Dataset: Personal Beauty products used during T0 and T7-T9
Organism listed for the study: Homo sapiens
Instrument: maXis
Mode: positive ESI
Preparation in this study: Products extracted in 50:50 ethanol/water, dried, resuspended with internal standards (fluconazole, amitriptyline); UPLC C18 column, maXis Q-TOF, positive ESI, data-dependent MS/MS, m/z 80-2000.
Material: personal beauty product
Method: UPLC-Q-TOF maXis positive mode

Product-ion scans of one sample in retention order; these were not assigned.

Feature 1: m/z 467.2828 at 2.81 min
109.0289   50
133.0849   100
153.0581   56
195.1239   47
217.1030   41
239.1463   79
259.1179   46
261.1328   42
283.1719   82
284.1749   44
285.1331   56
305.1586   74
347.1687   63
443.7513   45

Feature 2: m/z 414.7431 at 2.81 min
89.0594   54
109.0288   47
133.0852   54
150.0579   42
153.0541   100
195.1240   49
205.1035   49
239.1522   47
344.2283   34
347.1638   41
349.1804   39
371.2265   37
373.1958   37
399.2202   82

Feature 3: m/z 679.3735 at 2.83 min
81.0351   36
133.0864   49
153.0547   47
157.0887   36
259.1142   47
303.1444   52
304.1432   46
347.1723   83
361.1871   52
391.1936   100
435.2236   49
529.5648   40
647.3426   40
648.3539   43

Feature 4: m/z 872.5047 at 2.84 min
109.0275   25
177.1118   38
241.1119   29
305.1652   20
329.1604   18
347.1701   18
435.2228   36
450.2341   18
479.2446   39
523.2717   33
567.3050   28
611.3282   35
823.4478   35
872.5049   100

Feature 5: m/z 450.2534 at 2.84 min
89.0609   90
133.0861   70
151.0951   48
195.1220   83
217.1038   79
239.1501   54
259.1148   53
261.1299   100
283.1734   69
303.1416   45
347.1746   59
349.1856   92
435.2202   64
447.7160   46

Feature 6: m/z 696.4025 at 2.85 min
109.0275   20
133.0869   40
153.0553   54
215.0916   22
229.1086   18
239.1501   22
241.1075   20
285.1430   33
347.1702   58
391.2007   53
435.2177   31
479.2514   68
647.3507   61
696.4064   100

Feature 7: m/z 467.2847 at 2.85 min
89.0584   36
133.0852   100
153.0545   54
177.1087   32
195.1231   31
217.1065   41
261.1306   48
305.1571   52
327.2089   28
349.1833   49
393.2120   44
435.2212   48
445.2353   36
445.7350   34

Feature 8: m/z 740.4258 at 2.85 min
109.0270   38
153.0542   55
177.1149   45
197.0811   39
241.1059   65
303.1413   48
347.1740   49
391.1965   46
435.2237   86
479.2472   44
523.2733   76
691.3818   68
692.3831   41
740.4274   100

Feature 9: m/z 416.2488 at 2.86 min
90.0615   49
133.0897   52
153.0567   50
173.0779   100
177.1132   73
183.0772   57
195.1256   75
208.9567   51
293.1619   52
303.1427   85
349.1770   56
371.2203   55
390.9046   62
400.2239   52

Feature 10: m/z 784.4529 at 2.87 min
133.0887   30
153.0534   50
241.1026   23
259.1194   26
329.1577   19
347.1721   38
348.1722   29
391.1946   48
479.2483   44
523.2724   30
713.3548   20
735.3965   20
736.4039   20
784.4518   100

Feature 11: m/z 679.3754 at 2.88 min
109.0269   45
133.0859   80
153.0530   100
175.1016   40
195.1291   36
241.1110   50
259.1198   39
303.1496   47
327.1954   42
347.1718   78
348.1728   41
391.1858   60
392.2067   41
479.2523   36

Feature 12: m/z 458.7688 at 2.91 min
89.0578   42
133.0863   100
151.0965   52
153.0545   54
177.1143   61
195.1225   58
217.1020   75
239.1521   100
261.1326   38
305.1581   64
349.1811   53
388.2543   36
434.2446   40
443.2510   58

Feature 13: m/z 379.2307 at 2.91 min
89.0602   50
133.0839   68
177.1120   49
195.1221   43
217.1059   50
233.0685   41
239.1509   100
261.1301   76
303.1465   71
305.1562   70
326.6722   40
347.1672   40
357.6761   46
365.1629   50

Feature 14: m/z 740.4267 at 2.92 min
133.0872   19
153.0552   27
241.1071   29
285.1351   19
303.1472   17
347.1724   21
373.1893   17
391.1964   40
392.2022   15
435.2214   23
479.2442   31
523.2703   16
691.3732   40
740.4282   100

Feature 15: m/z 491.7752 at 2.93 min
89.0588   61
109.0297   59
133.0876   100
173.0781   70
195.1210   73
239.1508   56
241.1095   47
261.1307   55
349.1833   83
371.2253   49
373.1871   49
391.1939   59
435.2170   52
467.7545   62

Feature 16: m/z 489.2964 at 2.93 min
89.0604   40
109.0328   36
133.0870   93
153.0545   46
195.1219   40
217.1060   43
239.1486   43
261.1319   100
283.1784   42
305.1544   56
347.1733   38
393.2071   40
464.7710   51
479.2467   37

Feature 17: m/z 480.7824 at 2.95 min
89.0595   47
109.0284   44
133.0864   100
151.0959   31
195.1216   37
196.1328   30
215.0874   51
217.1033   37
239.1468   47
283.1750   72
295.1414   37
305.1603   34
393.2050   37
447.2136   39

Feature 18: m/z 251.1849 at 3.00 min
101.0593   32
105.0348   21
112.9791   28
117.0928   100
117.1480   16
118.0967   22
175.1349   22
191.1890   26
208.9593   32
226.9259   27
229.0271   23

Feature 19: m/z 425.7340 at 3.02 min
89.0593   39
133.0853   100
153.0555   45
173.0774   51
177.1105   42
195.1254   62
217.1049   73
239.1496   48
261.1311   46
283.1751   48
305.1590   76
349.1823   63
391.1959   57
401.2078   40

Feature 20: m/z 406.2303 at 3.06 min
89.0600   64
109.0267   39
111.0440   30
133.0852   100
151.0954   39
153.0545   80
177.1114   36
195.1226   69
239.1490   62
241.1098   30
303.1392   28
327.1969   60
391.1983   47
404.1960   28

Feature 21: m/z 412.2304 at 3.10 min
107.0678   31
133.0861   100
153.0565   50
171.0629   30
177.1109   49
187.0961   28
197.0815   33
239.1473   50
283.1720   46
317.1644   28
327.2020   35
337.1714   47
352.0007   29
371.2287   52

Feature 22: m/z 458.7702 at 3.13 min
89.0596   47
109.0288   37
133.0863   100
153.0544   53
195.1227   88
217.1051   36
239.1503   62
261.1321   45
283.1752   52
305.1566   37
347.1707   44
349.1839   46
391.1964   43
435.2221   60

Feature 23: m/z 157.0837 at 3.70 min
139.0012   8
157.0847   100

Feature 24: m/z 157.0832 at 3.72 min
83.0917   13
132.0425   28
138.1400   16
144.0695   24
147.0460   25
157.0851   100

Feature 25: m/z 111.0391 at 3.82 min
76.0147   39
87.0075   35
97.0274   100
99.0152   44
104.8677   22

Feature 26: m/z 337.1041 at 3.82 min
90.0659   24
154.1003   31
195.1177   18
202.9480   18
275.1542   20
276.9511   16
301.0736   22
302.1611   18
304.9286   15
315.3650   22
316.8955   24
320.0851   17
321.1815   15
337.1033   100

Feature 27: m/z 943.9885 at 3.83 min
133.1045   20
157.0826   21
418.0114   28
470.1899   17
594.7342   17
655.3327   17
693.7016   19
743.4036   17
746.2357   20
808.8986   19
866.1650   20
904.6490   26
912.1808   18
943.9858   100

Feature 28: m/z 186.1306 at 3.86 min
75.0231   55
79.0254   45
92.1152   53
95.0499   39
143.9967   47
145.1051   41
146.0304   44
153.0583   54
163.1139   100
163.1459   62
164.1352   59
181.1309   53
182.1260   52
186.1287   46

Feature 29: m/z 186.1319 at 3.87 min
75.0284   24
75.8763   34
79.0537   39
84.9578   34
121.1013   30
137.9369   36
143.0477   33
145.0999   36
162.0231   29
163.1171   100
164.1165   32
169.1188   28
181.1235   64
186.1324   91

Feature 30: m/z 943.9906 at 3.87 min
140.0721   35
355.8982   20
467.9861   24
504.7733   26
528.9931   26
608.0541   15
633.0223   20
639.6721   22
700.9420   18
748.0626   20
763.0407   18
769.1816   20
852.9414   19
943.9958   100

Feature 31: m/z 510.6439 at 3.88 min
89.0606   56
133.0838   100
155.1004   49
164.1045   46
167.0902   53
168.1043   52
175.1016   48
188.1091   49
199.1227   63
210.1163   51
243.1410   48
273.1270   53
426.7719   49
506.9597   51

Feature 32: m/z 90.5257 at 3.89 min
79.0156   81
88.0223   100
88.3648   75

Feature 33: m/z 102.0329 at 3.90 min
79.0219   46
88.0217   35
90.5263   38
97.0271   37
99.5314   100

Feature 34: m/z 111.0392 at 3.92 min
79.0183   61
87.0035   98
91.0498   29
96.0078   52
97.0289   79
98.0168   54
99.0151   100

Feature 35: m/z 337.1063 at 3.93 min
115.0743   28
151.1019   26
212.9933   41
225.2310   51
269.0843   46
277.2525   41
319.1328   36
319.2820   63
335.2307   27
337.1074   100

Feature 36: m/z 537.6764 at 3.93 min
80.0555   31
89.0606   28
102.0691   28
124.0786   41
131.0712   24
133.0862   48
146.0929   26
148.9469   24
155.0966   29
177.1114   100
221.1431   60
239.1492   25
313.0641   28
527.5124   24

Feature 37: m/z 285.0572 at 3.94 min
76.9101   3
95.0014   3
95.0363   3
99.1156   4
104.0814   3
121.0283   100
122.0323   10
127.1520   3
164.0395   3
165.0352   43
166.0414   6
182.0616   3
268.0501   5
285.0573   75

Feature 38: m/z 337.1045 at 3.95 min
152.1080   44
217.1654   31
230.1054   13
262.1540   27
298.1180   28
314.1449   24
319.2891   29
320.0889   38
320.2739   40
332.1440   25
337.1087   100

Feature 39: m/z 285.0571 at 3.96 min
95.0829   3
99.1162   4
110.0714   5
121.0288   100
122.0303   13
139.0551   4
141.1659   4
164.0393   14
165.0353   22
170.1959   3
262.2796   5
267.0440   6
269.2409   4
285.0581   92

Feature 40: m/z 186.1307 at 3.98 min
84.9596   25
98.1094   23
98.9639   25
127.0915   46
145.1060   33
146.1073   35
162.0635   27
163.0317   28
163.0723   34
163.1131   100
166.1125   26
167.0748   23
181.1236   25
186.1270   54

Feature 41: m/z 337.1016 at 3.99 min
125.0935   45
169.1911   36
184.1546   35
237.0571   50
248.0697   41
254.0514   56
277.1698   46
286.2118   46
290.8787   33
295.2314   38
296.1955   50
299.1109   30
302.9568   51
337.1060   100

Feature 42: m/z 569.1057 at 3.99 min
122.0285   30
153.0854   34
177.1110   32
220.1286   34
222.8327   29
265.1561   32
284.0532   65
285.0537   100
329.0967   36
421.1760   55
504.2551   38
519.0085   32
548.5250   32
565.9681   31

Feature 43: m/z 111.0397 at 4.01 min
87.0058   74
88.0235   89
99.0159   100

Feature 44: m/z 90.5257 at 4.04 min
79.0200   100
90.5231   51

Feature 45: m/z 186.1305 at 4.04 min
75.0251   8
95.0155   6
125.0302   4
125.9852   6
127.0935   22
143.9982   8
145.1075   20
146.1103   5
163.1162   100
164.1151   11
167.1444   4
181.1259   27
182.1282   5
186.1317   22

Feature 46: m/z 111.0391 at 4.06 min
87.0021   100
88.0212   41
92.9490   28
97.0282   46
99.0101   27
100.0320   37

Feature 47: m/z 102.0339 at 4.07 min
79.0204   40
88.0221   100
97.0294   27
100.0368   38
102.0370   31

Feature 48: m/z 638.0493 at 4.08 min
89.0595   100
101.0634   45
133.0839   97
177.1172   38
201.0495   35
208.1298   36
221.1356   46
282.2035   40
315.0760   50
358.8897   46
362.9120   48
366.9870   41
449.1658   36
538.2789   45

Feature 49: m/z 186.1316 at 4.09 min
89.0388   19
125.9945   15
127.0930   20
134.9667   17
135.0845   27
143.9980   8
145.1142   16
145.9560   13
155.9794   22
163.1160   100
164.1237   6
166.9849   24
181.1279   41
186.1315   40

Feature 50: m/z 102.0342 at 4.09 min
79.0179   49
88.0240   91
88.9451   13
91.0264   41
93.0411   23
97.0285   100
100.0348   22

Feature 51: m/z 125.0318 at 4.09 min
92.5202   100

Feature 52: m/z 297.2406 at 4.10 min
125.0980   10
126.0895   34
135.0984   39
140.1427   36
140.9984   22
201.0918   25
233.0704   39
237.9089   34
240.0325   34
256.9146   32
257.2445   31
275.1513   46
275.2552   45
297.2415   100

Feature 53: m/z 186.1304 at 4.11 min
89.0369   18
93.0371   22
109.0620   28
121.0684   20
127.0926   28
128.0997   26
145.0992   24
146.1072   27
163.1149   100
163.9620   26
174.9725   18
181.1240   41
181.9757   28
186.1315   44

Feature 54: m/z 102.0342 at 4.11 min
79.0182   82
84.9632   33
88.0235   100
97.0280   30
97.9873   14
102.0309   6

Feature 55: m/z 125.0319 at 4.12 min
90.1018   91
106.9423   100

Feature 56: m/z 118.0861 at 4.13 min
99.0825   12
118.0859   100

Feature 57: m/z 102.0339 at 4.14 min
79.0161   100
84.9632   20
88.0212   74
89.0294   39
97.0284   32

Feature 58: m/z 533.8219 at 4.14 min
87.0688   48
89.0585   94
133.0863   100
135.0890   43
146.0987   96
168.1028   53
177.1129   69
199.1272   75
212.1323   48
221.1404   64
224.9028   67
232.1212   48
331.0975   44
519.4883   51

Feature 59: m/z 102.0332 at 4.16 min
88.0232   53
88.1331   12
90.5250   52
99.5302   100

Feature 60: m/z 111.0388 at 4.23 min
79.0137   48
81.9377   67
87.0031   68
95.9961   61
96.0097   100
96.1247   23
97.0077   38
98.9025   24
99.0133   95
100.0347   82
